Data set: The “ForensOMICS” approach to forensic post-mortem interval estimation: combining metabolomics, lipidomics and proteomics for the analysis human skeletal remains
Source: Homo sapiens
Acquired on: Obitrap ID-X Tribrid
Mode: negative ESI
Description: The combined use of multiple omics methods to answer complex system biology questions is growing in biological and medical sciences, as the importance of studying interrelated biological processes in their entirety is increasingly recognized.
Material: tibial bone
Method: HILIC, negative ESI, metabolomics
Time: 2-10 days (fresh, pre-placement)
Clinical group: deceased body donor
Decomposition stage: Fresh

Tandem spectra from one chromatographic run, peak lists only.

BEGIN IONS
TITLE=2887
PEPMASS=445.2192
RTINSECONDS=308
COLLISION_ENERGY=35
68.995 40
97.117 6
104.953 9
105.968 8
112.985 100
124.932 7
311.239 6
354.900 6
421.776 6
423.234 7
END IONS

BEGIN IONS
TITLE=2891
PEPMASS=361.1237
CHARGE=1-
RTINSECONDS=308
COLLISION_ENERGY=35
61.988 100
63.035 7
66.072 7
86.982 7
356.232 7
END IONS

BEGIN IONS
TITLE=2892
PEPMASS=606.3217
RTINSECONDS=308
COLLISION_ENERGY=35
100.933 100
101.933 37
112.985 35
139.883 33
158.974 78
343.679 35
483.271 32
END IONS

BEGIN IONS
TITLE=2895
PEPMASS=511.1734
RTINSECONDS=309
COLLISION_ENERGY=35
100.933 35
102.956 78
128.012 24
212.904 25
238.870 30
238.931 36
306.916 30
314.920 26
315.061 35
333.072 100
395.944 28
465.169 92
468.328 25
473.664 24
END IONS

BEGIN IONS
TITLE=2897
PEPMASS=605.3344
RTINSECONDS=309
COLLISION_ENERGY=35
100.933 100
115.920 33
158.975 74
329.322 12
344.730 11
446.315 12
END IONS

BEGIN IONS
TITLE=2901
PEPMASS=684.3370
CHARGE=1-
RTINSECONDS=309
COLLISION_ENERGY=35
112.985 86
117.834 49
159.848 51
211.771 41
264.284 41
378.310 44
444.897 52
506.321 100
525.016 47
END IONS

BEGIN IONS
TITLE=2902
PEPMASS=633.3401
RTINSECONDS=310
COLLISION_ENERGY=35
199.822 80
291.794 78
352.077 82
535.577 100
END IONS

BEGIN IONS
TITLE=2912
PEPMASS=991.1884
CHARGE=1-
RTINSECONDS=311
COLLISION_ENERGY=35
100.933 93
110.011 49
118.030 58
128.005 53
142.094 71
169.966 63
240.785 73
280.235 94
323.082 96
486.014 89
554.339 100
585.437 84
END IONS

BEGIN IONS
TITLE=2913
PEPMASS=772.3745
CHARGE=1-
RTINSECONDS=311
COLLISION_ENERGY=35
100.933 100
105.972 28
115.920 41
127.991 26
144.035 25
158.974 82
183.927 35
214.918 29
251.200 30
361.012 35
462.284 73
594.381 90
718.703 37
726.476 70
END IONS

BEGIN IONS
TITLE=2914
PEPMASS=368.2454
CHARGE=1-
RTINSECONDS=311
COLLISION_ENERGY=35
132.035 17
172.178 20
181.034 19
199.045 34
200.765 20
224.076 40
268.066 25
296.097 52
324.092 100
365.718 18
END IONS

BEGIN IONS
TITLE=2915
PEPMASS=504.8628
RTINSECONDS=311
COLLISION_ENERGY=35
91.961 49
138.128 51
164.926 100
174.955 46
232.912 57
238.139 52
338.819 52
356.130 47
437.212 63
END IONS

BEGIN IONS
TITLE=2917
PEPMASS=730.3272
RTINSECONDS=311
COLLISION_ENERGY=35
100.934 48
112.985 19
158.975 41
220.939 22
227.983 19
251.146 18
399.715 19
462.287 100
552.338 94
594.385 70
684.435 93
END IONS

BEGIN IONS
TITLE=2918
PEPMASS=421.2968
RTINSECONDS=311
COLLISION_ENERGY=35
72.080 27
89.024 100
148.956 52
185.869 30
229.215 37
360.783 33
END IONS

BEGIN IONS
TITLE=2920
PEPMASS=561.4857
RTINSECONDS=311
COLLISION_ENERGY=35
73.064 11
112.985 24
138.837 11
185.181 11
234.069 13
244.019 17
343.695 12
499.488 16
506.047 13
561.486 100
END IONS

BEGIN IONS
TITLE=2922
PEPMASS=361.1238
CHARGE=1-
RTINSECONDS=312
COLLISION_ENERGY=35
61.988 100
89.061 8
100.056 9
244.036 9
322.742 11
END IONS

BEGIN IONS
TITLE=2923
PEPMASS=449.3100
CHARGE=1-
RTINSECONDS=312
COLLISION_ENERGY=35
78.923 91
195.952 77
211.033 89
349.399 100
384.895 92
444.512 87
END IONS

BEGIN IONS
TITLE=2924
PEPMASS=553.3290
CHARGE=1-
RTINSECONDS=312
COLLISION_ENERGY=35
100.933 100
158.975 94
176.006 46
376.037 60
END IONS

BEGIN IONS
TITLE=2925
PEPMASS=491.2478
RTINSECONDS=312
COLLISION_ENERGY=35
100.933 100
115.920 53
120.897 8
158.975 88
193.153 9
277.735 8
331.265 25
445.351 29
END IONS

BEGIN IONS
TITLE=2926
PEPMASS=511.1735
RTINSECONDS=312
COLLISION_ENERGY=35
102.956 47
119.013 23
121.041 28
238.871 25
238.931 63
306.918 42
315.061 41
333.072 100
342.396 25
390.391 27
465.168 89
END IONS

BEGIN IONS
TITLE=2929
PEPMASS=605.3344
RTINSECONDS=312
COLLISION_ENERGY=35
100.933 96
115.920 53
158.975 100
201.072 18
END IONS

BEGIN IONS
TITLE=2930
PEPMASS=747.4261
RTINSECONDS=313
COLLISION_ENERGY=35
92.107 60
103.881 57
120.128 67
196.990 93
300.147 87
307.916 85
429.912 89
433.898 94
437.658 94
567.815 100
END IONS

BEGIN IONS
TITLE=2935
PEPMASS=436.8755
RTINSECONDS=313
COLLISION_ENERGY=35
106.013 39
113.128 36
116.088 33
119.041 33
147.840 37
164.926 100
246.723 36
272.730 38
293.795 35
END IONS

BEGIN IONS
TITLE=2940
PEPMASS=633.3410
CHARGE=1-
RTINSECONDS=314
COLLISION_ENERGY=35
146.910 74
282.005 86
452.861 93
462.035 100
END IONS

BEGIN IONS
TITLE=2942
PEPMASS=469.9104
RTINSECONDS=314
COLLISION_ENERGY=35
78.909 28
129.975 100
186.190 27
248.052 29
334.074 31
423.157 35
END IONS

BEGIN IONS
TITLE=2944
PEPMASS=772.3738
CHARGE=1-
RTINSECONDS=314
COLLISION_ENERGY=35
100.933 96
106.039 28
115.920 36
133.891 29
158.974 53
200.930 29
217.753 32
331.329 38
442.665 36
462.285 67
594.380 100
722.701 37
724.853 36
726.479 54
END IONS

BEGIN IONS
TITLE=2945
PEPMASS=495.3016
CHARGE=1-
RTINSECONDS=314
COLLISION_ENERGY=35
77.081 12
118.992 18
140.087 14
144.064 14
218.034 14
283.032 15
301.036 13
459.326 100
END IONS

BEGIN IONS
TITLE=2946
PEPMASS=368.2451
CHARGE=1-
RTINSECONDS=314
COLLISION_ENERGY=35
113.849 19
130.949 19
142.004 18
224.076 76
233.143 17
296.097 70
297.059 20
324.091 100
329.916 17
END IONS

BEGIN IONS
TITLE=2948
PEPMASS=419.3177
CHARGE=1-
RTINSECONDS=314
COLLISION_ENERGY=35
89.024 100
148.956 45
153.992 28
357.282 60
375.272 28
END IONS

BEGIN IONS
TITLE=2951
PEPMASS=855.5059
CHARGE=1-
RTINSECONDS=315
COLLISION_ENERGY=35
98.954 13
112.985 100
199.899 22
244.060 25
377.687 22
536.770 29
600.911 23
659.514 41
710.626 23
END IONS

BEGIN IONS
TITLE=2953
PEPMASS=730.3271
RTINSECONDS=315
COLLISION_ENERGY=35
100.933 26
115.921 20
122.944 13
158.976 41
294.260 11
299.186 12
462.288 100
552.339 55
579.447 13
594.385 58
684.435 83
END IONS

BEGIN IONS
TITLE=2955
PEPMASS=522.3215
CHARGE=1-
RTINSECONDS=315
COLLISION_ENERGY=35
91.968 85
104.039 86
115.846 94
116.125 84
275.916 93
284.357 100
360.095 88
486.355 87
END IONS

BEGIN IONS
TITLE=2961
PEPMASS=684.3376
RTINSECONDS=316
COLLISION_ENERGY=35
106.079 38
112.985 72
166.026 32
172.951 28
250.851 28
349.012 32
506.321 100
525.323 36
541.515 34
638.417 45
END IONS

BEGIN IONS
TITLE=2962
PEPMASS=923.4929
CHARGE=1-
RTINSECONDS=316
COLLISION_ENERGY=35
112.985 100
115.101 31
143.838 50
170.937 41
207.162 44
219.957 52
223.122 50
228.950 48
251.013 51
280.153 48
568.875 52
664.028 47
END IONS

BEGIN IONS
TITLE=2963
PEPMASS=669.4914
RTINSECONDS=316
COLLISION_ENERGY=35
107.990 100
115.027 77
241.979 71
296.350 86
350.299 79
406.412 82
END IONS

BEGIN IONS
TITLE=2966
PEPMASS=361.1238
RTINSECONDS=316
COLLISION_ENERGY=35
61.070 8
61.988 100
90.899 8
106.079 9
123.897 8
191.207 9
200.936 8
213.257 8
245.249 9
289.724 11
END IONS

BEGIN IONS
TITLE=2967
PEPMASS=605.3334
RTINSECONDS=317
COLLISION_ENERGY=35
77.105 13
100.933 100
115.920 48
125.854 16
158.975 79
215.860 15
272.970 17
278.200 13
289.105 17
319.192 14
END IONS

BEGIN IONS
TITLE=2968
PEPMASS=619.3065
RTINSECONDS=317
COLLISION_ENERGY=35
100.933 100
101.032 33
117.041 39
153.019 33
158.975 72
220.048 32
308.662 36
310.382 34
513.272 38
538.813 41
551.402 41
567.064 39
605.541 40
END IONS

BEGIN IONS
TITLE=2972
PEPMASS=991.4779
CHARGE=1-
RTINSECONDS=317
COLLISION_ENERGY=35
106.127 42
112.985 100
113.879 34
121.927 37
135.878 44
210.804 60
224.745 54
745.541 64
END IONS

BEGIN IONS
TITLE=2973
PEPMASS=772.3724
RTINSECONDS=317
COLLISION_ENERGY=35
96.959 19
100.933 72
104.025 13
109.899 14
115.920 42
117.885 14
142.897 20
158.974 72
247.034 25
374.823 24
375.237 28
462.285 66
594.381 100
726.478 75
END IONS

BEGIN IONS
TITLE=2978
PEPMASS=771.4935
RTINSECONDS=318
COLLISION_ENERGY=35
88.875 16
90.045 18
93.085 18
96.959 100
96.969 32
105.914 21
110.979 23
120.926 26
152.864 30
350.124 47
573.488 39
771.500 42
END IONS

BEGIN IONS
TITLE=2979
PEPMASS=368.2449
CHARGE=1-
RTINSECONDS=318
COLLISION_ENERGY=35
132.164 12
154.129 13
156.998 19
183.049 18
199.045 21
224.076 57
241.016 14
266.014 15
268.066 17
296.097 46
324.091 100
END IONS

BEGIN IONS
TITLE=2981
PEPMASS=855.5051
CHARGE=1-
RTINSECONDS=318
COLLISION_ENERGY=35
90.981 9
101.083 8
105.999 21
112.985 100
117.840 10
161.806 13
180.972 21
180.988 18
211.813 15
249.061 15
316.214 19
383.850 17
429.215 16
659.512 41
END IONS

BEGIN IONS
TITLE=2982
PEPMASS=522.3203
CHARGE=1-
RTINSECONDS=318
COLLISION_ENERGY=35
89.041 96
123.942 83
131.008 100
349.060 95
454.008 100
END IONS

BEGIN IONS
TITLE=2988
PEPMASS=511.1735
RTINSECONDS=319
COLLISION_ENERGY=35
75.906 17
96.916 18
102.956 35
106.091 22
112.985 36
138.859 17
238.931 23
315.061 36
333.072 100
465.168 92
END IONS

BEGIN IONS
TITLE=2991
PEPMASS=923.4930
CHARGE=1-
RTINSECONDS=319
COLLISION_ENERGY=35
112.985 100
120.931 20
121.018 17
138.106 22
203.202 28
248.228 28
285.847 29
309.974 27
333.216 28
618.293 29
737.349 35
END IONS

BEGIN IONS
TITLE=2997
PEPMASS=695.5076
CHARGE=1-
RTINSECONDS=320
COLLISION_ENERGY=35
97.122 71
143.101 72
156.070 74
174.046 71
274.246 100
548.883 84
659.929 87
661.296 77
END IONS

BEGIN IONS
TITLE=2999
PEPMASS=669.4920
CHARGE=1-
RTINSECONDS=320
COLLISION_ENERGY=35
83.997 98
89.044 82
141.823 82
188.137 86
204.100 73
271.882 88
373.020 100
385.467 95
425.662 89
433.734 93
442.541 83
528.927 95
587.506 91
END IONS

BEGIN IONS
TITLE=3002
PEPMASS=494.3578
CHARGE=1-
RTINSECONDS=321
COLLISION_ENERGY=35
70.985 10
79.992 11
105.975 11
112.985 12
127.015 10
177.783 9
197.914 9
277.874 11
283.066 9
314.923 9
459.325 100
END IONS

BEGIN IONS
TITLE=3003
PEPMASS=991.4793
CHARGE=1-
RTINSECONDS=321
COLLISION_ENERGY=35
98.993 52
112.985 70
116.050 48
131.933 58
170.789 78
181.069 76
193.140 78
271.991 93
328.918 87
343.274 88
443.111 90
500.121 100
638.532 99
868.299 98
END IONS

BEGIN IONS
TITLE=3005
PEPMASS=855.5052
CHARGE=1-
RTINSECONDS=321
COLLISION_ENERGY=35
104.959 13
106.018 17
112.985 100
133.028 18
150.157 18
193.045 21
313.297 23
400.742 29
601.808 24
605.474 26
659.508 37
692.716 27
END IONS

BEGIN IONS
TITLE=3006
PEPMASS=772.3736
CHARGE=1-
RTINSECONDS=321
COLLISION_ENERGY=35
86.117 10
97.062 12
100.129 11
100.933 59
115.920 32
115.979 11
128.055 13
158.974 83
179.985 15
256.940 18
340.901 21
462.285 78
594.381 100
726.478 77
END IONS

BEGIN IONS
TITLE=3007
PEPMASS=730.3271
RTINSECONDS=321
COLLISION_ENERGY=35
100.933 38
142.873 13
158.975 30
248.724 12
462.288 94
552.338 80
594.386 63
684.435 100
END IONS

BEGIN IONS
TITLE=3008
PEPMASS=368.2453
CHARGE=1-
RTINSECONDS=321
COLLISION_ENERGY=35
79.908 12
96.883 12
140.128 13
156.997 16
199.044 21
202.773 11
224.076 50
228.076 11
237.757 11
242.095 11
268.065 24
296.096 51
302.791 13
324.092 100
END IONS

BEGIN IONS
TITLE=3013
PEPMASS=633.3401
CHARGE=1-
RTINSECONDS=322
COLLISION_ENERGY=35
77.904 84
186.973 100
385.300 85
454.161 89
460.384 79
561.233 86
END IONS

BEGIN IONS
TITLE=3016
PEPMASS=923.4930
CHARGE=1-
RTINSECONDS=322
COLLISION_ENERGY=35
112.985 100
119.854 40
143.190 43
175.211 58
212.998 58
220.884 51
417.259 73
482.821 61
499.332 62
595.600 59
729.823 60
834.375 60
END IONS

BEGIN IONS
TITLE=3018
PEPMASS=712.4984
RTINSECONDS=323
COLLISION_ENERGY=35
182.069 82
189.769 75
222.205 77
447.156 88
590.420 81
648.341 100
END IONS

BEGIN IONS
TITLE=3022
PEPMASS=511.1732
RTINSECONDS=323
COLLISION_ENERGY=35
88.919 13
102.956 59
112.985 21
238.930 33
299.313 16
306.919 20
315.061 53
333.071 100
465.168 86
END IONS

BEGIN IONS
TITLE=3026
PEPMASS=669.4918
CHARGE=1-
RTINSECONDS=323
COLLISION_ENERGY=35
92.072 89
105.974 100
119.919 93
280.749 91
308.975 98
309.384 91
380.752 85
440.421 85
541.586 90
END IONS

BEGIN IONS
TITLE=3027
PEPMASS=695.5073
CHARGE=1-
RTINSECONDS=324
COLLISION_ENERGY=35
84.114 82
90.059 94
105.969 87
137.991 92
175.175 81
273.258 84
377.910 95
411.139 96
472.062 100
END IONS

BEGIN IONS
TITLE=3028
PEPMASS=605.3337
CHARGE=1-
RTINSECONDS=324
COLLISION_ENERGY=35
99.935 17
100.933 100
112.985 16
115.920 69
137.988 13
137.994 14
158.975 94
194.835 16
286.936 15
525.546 16
END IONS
